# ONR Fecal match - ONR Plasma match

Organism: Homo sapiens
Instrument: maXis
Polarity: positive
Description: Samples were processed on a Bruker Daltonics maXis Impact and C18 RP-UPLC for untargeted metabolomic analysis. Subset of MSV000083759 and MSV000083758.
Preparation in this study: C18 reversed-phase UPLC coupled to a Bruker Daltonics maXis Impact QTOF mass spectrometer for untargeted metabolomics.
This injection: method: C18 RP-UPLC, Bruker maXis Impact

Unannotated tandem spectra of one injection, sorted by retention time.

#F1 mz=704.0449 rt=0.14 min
strong (>30%): 644.0099
medium (5-30%): 645.0060 646.0127

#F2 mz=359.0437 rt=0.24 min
strong (>30%): 199.9911 269.0492 301.0383 359.0448
medium (5-30%): 126.9743 132.0032 146.0191 204.0247 226.0062 243.0341 255.0341 257.0496 270.0522 287.0583

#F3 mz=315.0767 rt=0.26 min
strong (>30%): 315.0770
medium (5-30%): 182.0407 257.0721
weak (<5%): 80.9464 124.0359 132.0639 137.1035 138.0507 154.0100 156.0255 183.0437 211.0670 239.0618 258.0763

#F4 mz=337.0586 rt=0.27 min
strong (>30%): 132.0019 146.0173 203.0750 204.0224 279.0534 337.0582
medium (5-30%): 138.0513 160.0329 175.0437 178.0070 217.0546 221.0481 233.0486 261.0439

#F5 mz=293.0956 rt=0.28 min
strong (>30%): 132.0642 160.0589
medium (5-30%): 86.0592 88.0383 102.0538 114.0537 133.0675
weak (<5%): 74.0593

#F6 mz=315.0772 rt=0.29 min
strong (>30%): 315.0770
medium (5-30%): 182.0409 257.0719
weak (<5%): 132.0643 138.0505 154.0089 156.0265 160.0584 183.0450 211.0664 239.0620 240.0651 256.0648 258.0750

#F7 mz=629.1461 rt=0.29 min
strong (>30%): 337.0588
medium (5-30%): 315.0771 338.0623

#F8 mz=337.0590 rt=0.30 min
strong (>30%): 132.0018 146.0172 178.0078 203.0746 204.0225 279.0551 337.0596
medium (5-30%): 160.0327 175.0425 221.0483 231.0528 233.0491 289.0605 317.0546

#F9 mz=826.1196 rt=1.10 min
strong (>30%): 188.0725 622.0325
medium (5-30%): 205.0970 249.0605 623.0323
weak (<5%): 175.0342 189.0785

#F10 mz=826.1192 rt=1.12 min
strong (>30%): 188.0718 622.0298
medium (5-30%): 175.0337 189.0709 205.0982 249.0622 623.0312
weak (<5%): 146.0612 206.0993 624.0305 643.9956

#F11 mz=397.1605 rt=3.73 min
strong (>30%): 397.1603
medium (5-30%): 361.1884
weak (<5%): 362.1913 395.2149

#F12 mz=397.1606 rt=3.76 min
strong (>30%): 397.1613
medium (5-30%): 361.1847
weak (<5%): 199.2962 259.1188

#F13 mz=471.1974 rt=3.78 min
strong (>30%): 471.1970
medium (5-30%): 435.2199
weak (<5%): 156.0097 156.0792 183.0986 305.1565 311.0841 353.0905 436.2228

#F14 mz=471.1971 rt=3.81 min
strong (>30%): 471.1980
medium (5-30%): 435.2192
weak (<5%): 311.0845 353.0898 437.2171 468.2548

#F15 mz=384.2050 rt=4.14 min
strong (>30%): 384.2046

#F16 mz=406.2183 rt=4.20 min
strong (>30%): 406.2168
medium (5-30%): 133.0877 223.0948 246.1859 403.7099

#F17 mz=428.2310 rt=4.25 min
strong (>30%): 428.2303
medium (5-30%): 425.2249 425.7269
weak (<5%): 177.1156 287.1366

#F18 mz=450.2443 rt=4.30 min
strong (>30%): 450.2430
weak (<5%): 133.0853 177.1155 205.0900 304.1895 315.1554 447.2408

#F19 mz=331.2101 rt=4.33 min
strong (>30%): 255.1140 331.2090
medium (5-30%): 227.1171 240.0907 329.1934
weak (<5%): 199.1207 212.1033 213.0695 227.0814 238.0849 241.0978 256.1156 283.1093 301.1172

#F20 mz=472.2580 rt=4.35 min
strong (>30%): 472.2568
medium (5-30%): 469.2467
weak (<5%): 133.0875 142.9391 177.1143 196.0847 290.2125 469.7514

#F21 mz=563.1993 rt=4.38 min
strong (>30%): 563.1995
medium (5-30%): 389.2278 527.2233
weak (<5%): 345.1960 389.1143 491.2497 528.2214 529.2213 561.2634

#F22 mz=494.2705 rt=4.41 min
strong (>30%): 491.1608 494.2701
medium (5-30%): 332.2262 492.1634 492.2979
weak (<5%): 142.9370 267.1524 271.1093 365.1103 417.2076 455.1870

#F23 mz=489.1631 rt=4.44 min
strong (>30%): 489.1641
medium (5-30%): 453.1911
weak (<5%): 164.9220 240.1364 333.0645 349.0277 355.0529 417.2165 455.1807

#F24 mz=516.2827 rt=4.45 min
strong (>30%): 516.2842
weak (<5%): 133.0859 333.0629 355.0489 367.0322 513.2733 513.7816 514.2816

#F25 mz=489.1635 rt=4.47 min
strong (>30%): 489.1626
medium (5-30%): 453.1905
weak (<5%): 335.1215

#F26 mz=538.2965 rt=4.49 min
strong (>30%): 538.2979
weak (<5%): 89.0599 97.0209 133.0871 135.0803 166.0925 173.0975 177.0351 177.1141 209.1182 210.1201 220.9377 223.0786 535.2887

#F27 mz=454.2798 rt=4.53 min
strong (>30%): 290.2133 454.2797
medium (5-30%): 291.2132 436.2657
weak (<5%): 80.9485 111.0421 182.1548 262.2175 272.1964 308.2201 437.2762

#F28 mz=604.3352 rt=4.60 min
strong (>30%): 604.3341
medium (5-30%): 299.1381
weak (<5%): 144.0763 284.8703 301.1462

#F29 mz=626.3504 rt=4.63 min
strong (>30%): 623.0331 626.3488
medium (5-30%): 541.0118 624.0355
weak (<5%): 478.9901 540.0040 559.0239

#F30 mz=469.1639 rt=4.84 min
strong (>30%): 469.1646
weak (<5%): 250.9457 433.1868

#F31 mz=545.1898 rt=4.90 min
strong (>30%): 545.1905
medium (5-30%): 509.2162
weak (<5%): 220.9453 285.1363 473.2375 510.2184 511.2065

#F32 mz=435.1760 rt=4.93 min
strong (>30%): 435.1767
medium (5-30%): 290.2148 291.2141 399.2035
weak (<5%): 274.1888

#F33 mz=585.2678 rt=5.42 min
strong (>30%): 297.1241 299.1404 585.2700
medium (5-30%): 239.1182 271.1093 285.1265 287.1387 299.1075 300.1081 300.1452 301.1544 464.2151 512.2482 557.2394

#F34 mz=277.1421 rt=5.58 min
strong (>30%): 201.0468 219.0580
medium (5-30%): 173.0537 202.0496 277.1411
weak (<5%): 84.9601 171.0343

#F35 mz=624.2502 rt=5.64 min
strong (>30%): 622.0289
medium (5-30%): 325.1160 540.0063
weak (<5%): 477.9911 558.0186

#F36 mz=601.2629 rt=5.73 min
strong (>30%): 299.1396
medium (5-30%): 285.1254 300.1438 601.2626
weak (<5%): 255.1158 301.1197 301.1579 303.1338

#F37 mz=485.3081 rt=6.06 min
strong (>30%): 485.3088
medium (5-30%): 483.2944
weak (<5%): 482.2776

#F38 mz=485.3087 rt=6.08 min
strong (>30%): 485.3085
medium (5-30%): 111.0452 482.2924 483.2130 483.2937

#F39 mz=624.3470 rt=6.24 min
strong (>30%): 255.2115 622.0289
medium (5-30%): 256.2143 273.2221 449.2532 540.0054
weak (<5%): 477.9900 558.0169

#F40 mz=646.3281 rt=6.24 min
strong (>30%): 469.2922 470.2975
medium (5-30%): 451.2831 452.2883 471.3004 646.3247
weak (<5%): 199.0200 511.3027

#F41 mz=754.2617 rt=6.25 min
strong (>30%): 299.1396 584.2610
medium (5-30%): 286.1302 297.1289 300.1446 438.1140 450.1194 451.1133 505.0645 585.2656 661.2928 689.2900

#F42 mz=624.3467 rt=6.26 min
strong (>30%): 622.0287
medium (5-30%): 255.2117 477.9914 540.0068
weak (<5%): 558.0179

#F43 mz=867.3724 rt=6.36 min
strong (>30%): 453.1674
medium (5-30%): 437.1935 454.1703 455.1707

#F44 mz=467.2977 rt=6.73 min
strong (>30%): 467.2989
medium (5-30%): 465.2985
weak (<5%): 159.1124 194.9357 464.2729

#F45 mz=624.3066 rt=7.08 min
strong (>30%): 622.0295
medium (5-30%): 540.0057 624.3091
weak (<5%): 455.9861 475.9949 477.9907 558.0172

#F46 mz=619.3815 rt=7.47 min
strong (>30%): 477.9894 540.0053 558.0176
medium (5-30%): 291.9385 331.9569 351.9590 353.9590 393.9698 413.9762 415.9715 455.9872 457.9845 475.9947 541.0126

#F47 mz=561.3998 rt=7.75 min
strong (>30%): 561.3983
weak (<5%): 209.0765 310.3132 523.2767

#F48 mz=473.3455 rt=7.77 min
strong (>30%): 473.3467
medium (5-30%): 140.0372 345.2412
weak (<5%): 93.0700 355.2216 470.2887

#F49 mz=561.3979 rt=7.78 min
strong (>30%): 561.3964
medium (5-30%): 310.3129 321.2428 559.3423
weak (<5%): 343.2219 559.3925

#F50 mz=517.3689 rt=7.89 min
strong (>30%): 517.3713
medium (5-30%): 205.1579 315.1896 317.2076 343.2240 368.3489

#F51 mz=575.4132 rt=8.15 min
strong (>30%): 575.4104
medium (5-30%): 317.2097 331.2268

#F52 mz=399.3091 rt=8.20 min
strong (>30%): 399.3085
medium (5-30%): 311.2967 343.2241
weak (<5%): 149.0199 312.2948 337.2022

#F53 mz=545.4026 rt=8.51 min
strong (>30%): 545.4033
weak (<5%): 283.2641 371.2593 509.3273 543.4037

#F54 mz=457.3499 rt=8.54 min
strong (>30%): 457.3520
medium (5-30%): 343.2240
weak (<5%): 80.9484 90.9775 297.2182

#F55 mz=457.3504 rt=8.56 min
strong (>30%): 457.3491
medium (5-30%): 343.2231 345.2419
weak (<5%): 119.0858

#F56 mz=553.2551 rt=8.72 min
strong (>30%): 550.6293 551.6310 553.2560
weak (<5%): 298.3481 420.1871

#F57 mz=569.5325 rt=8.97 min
strong (>30%): 569.5322
medium (5-30%): 140.0695 282.2780 317.2561 535.3282 551.5224 552.5231
weak (<5%): 99.0634 283.2842 311.3064 313.2971 566.6217 567.3451 567.3965

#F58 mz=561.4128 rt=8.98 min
strong (>30%): 310.3104 559.1306 559.4227 561.4120
medium (5-30%): 281.2980 282.2802 283.1866 299.3079 301.2163 302.2121 327.3377 329.1576 339.2538 559.5146

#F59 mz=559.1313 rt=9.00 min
strong (>30%): 559.1297
medium (5-30%): 301.2127
weak (<5%): 299.0718 302.2075 357.0685

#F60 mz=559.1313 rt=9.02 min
strong (>30%): 559.1310
medium (5-30%): 557.3767
weak (<5%): 223.0671 283.0510

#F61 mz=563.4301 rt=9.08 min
strong (>30%): 282.2798 310.3119 339.2510 563.4282
medium (5-30%): 95.0861 247.1695 281.2979 283.2837 299.3021 309.3255 327.3377 340.2561 561.4006
weak (<5%): 311.3158

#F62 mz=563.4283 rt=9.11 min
strong (>30%): 282.2799 310.3116 339.2533
medium (5-30%): 247.1706 281.2976 283.2844 299.3058 309.3240 311.3117 327.3366 340.2533 561.1205 561.4149 563.4255

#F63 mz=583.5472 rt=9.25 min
strong (>30%): 315.2266 361.2332 565.5497 583.5499
medium (5-30%): 181.0822 184.8916 209.0782 299.1364 580.3977 580.6009 581.3790

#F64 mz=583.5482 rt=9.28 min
strong (>30%): 182.0986 195.0972 255.2295 299.1396 343.2191 361.2326 385.2354 581.2813 583.5562
medium (5-30%): 581.3974

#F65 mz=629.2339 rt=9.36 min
strong (>30%): 331.1039 343.1019
medium (5-30%): 184.8894 332.1078 344.1082
weak (<5%): 83.0842

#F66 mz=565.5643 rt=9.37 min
strong (>30%): 282.2813 310.3118
medium (5-30%): 184.8930 281.2960 283.2833 299.3050 300.3093 309.3304 311.3146 327.3360 562.5694 563.3781

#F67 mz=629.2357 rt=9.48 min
strong (>30%): 331.1038 343.1042
medium (5-30%): 332.1075 344.1081 629.2388
weak (<5%): 299.1140 333.1053

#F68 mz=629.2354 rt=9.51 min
strong (>30%): 331.1037 343.1030
medium (5-30%): 332.1071 344.1040 629.2337
weak (<5%): 181.0810 197.0768 209.0781 253.1058 269.1303 299.1173 333.1072 627.3229

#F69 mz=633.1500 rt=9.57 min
strong (>30%): 633.1492
weak (<5%): 123.0407 197.0801 223.0640 225.0663 299.0615 301.0562 329.2465 332.1067 355.0739 356.0707 357.0653 361.0277 631.4497

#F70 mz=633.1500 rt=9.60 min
strong (>30%): 633.1503
medium (5-30%): 331.1038 332.1104 344.1073 357.0666
weak (<5%): 123.0399 287.0114 300.0700 301.0633 311.2929 343.1070 355.0713 359.0614 631.4399

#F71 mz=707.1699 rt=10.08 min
strong (>30%): 707.1685
weak (<5%): 149.0443 184.8881 223.0654 225.0582 281.0473 299.0675 355.0720 356.0732 357.0705 358.0714 359.0638 360.0268 373.0952

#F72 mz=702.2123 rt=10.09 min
strong (>30%): 223.0639 299.0634 355.0699 356.0723 359.0293 429.0898
medium (5-30%): 225.0451 281.0526 285.0074 300.0638 341.0193 357.0700 360.0300 371.1023

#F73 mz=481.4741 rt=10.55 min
strong (>30%): 226.2179 282.2791
medium (5-30%): 184.8899 198.1806 209.0740 227.2197 243.2422 254.2480 281.2985 283.2811 299.3076 310.3116 479.2188 481.4700

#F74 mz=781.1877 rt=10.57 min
strong (>30%): 781.1863
medium (5-30%): 299.0618 355.0690 357.0683
weak (<5%): 223.0668 225.0610 281.0508 284.8125 300.0655 356.0723 359.0287 360.0318 361.0308 371.1024

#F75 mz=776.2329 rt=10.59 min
strong (>30%): 299.0619 355.0708 356.0683 359.0277 371.1038
medium (5-30%): 223.0631 267.0027 281.0508 285.0122 341.0116 357.0746 360.0260 373.0886 429.0906

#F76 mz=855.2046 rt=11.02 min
strong (>30%): 355.0710 855.2073
medium (5-30%): 225.0616 285.0092 299.0655 356.0715 357.0691 358.0751 359.0285 361.0248 371.1029 372.0995 373.1014 430.0952

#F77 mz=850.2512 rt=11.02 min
strong (>30%): 299.0618 355.0697 356.0702 359.0283 371.1013
medium (5-30%): 223.0634 281.0522 285.0093 297.0826 341.0201 357.0686 372.0997 429.0883 430.0899

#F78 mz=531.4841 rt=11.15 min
strong (>30%): 531.4872
medium (5-30%): 123.0397 529.4085
weak (<5%): 80.9496 115.9632 137.0566 221.1169 255.1175 318.7911 379.8014 408.7827

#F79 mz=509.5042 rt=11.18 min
strong (>30%): 254.2484 282.2805
medium (5-30%): 195.1025 226.2184 253.2631 255.2515 271.2773 281.2934 283.2824 299.3057 310.3112 311.3174 507.3241 509.5006

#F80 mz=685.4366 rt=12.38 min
strong (>30%): 685.4391
medium (5-30%): 123.0409 216.9227 226.9520 683.4241
weak (<5%): 64.9777 107.9659 132.9880 197.0775 221.1158 313.1599 329.1499 403.2043 683.6443

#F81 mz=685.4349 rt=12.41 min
strong (>30%): 685.4354
weak (<5%): 64.9781 132.9853 146.9993 156.9837 158.9654 197.0791 226.9542 237.1104 251.1334 385.1814 683.4390

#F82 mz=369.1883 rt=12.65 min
strong (>30%): 64.9781 123.0410 162.9969 175.0336 179.0692 184.8932 223.0914 237.1115 309.1312 367.1709 369.1875

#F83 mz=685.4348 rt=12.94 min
strong (>30%): 685.4381
medium (5-30%): 123.0428 158.9682 173.0766 210.0813 226.9521 323.1485 367.1717 381.1868 683.4366 683.6266
weak (<5%): 64.9789 175.0378 343.2231

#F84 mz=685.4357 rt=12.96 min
strong (>30%): 685.4316
medium (5-30%): 90.9744 107.9688 123.0421 158.9652 175.0349 177.0871 197.0782 209.0780 216.9297 226.9549 369.1852 399.2060 683.4207

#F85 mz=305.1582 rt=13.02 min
strong (>30%): 305.1576
medium (5-30%): 167.9965 303.1461
weak (<5%): 91.0538

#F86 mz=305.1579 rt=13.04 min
strong (>30%): 305.1579
medium (5-30%): 167.9931 303.1419
weak (<5%): 80.9473

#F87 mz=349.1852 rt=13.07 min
strong (>30%): 349.1835
medium (5-30%): 184.8893 347.1693
weak (<5%): 80.9454 293.1371

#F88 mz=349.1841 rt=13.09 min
strong (>30%): 349.1841
medium (5-30%): 347.1671
weak (<5%): 80.9489 184.8874
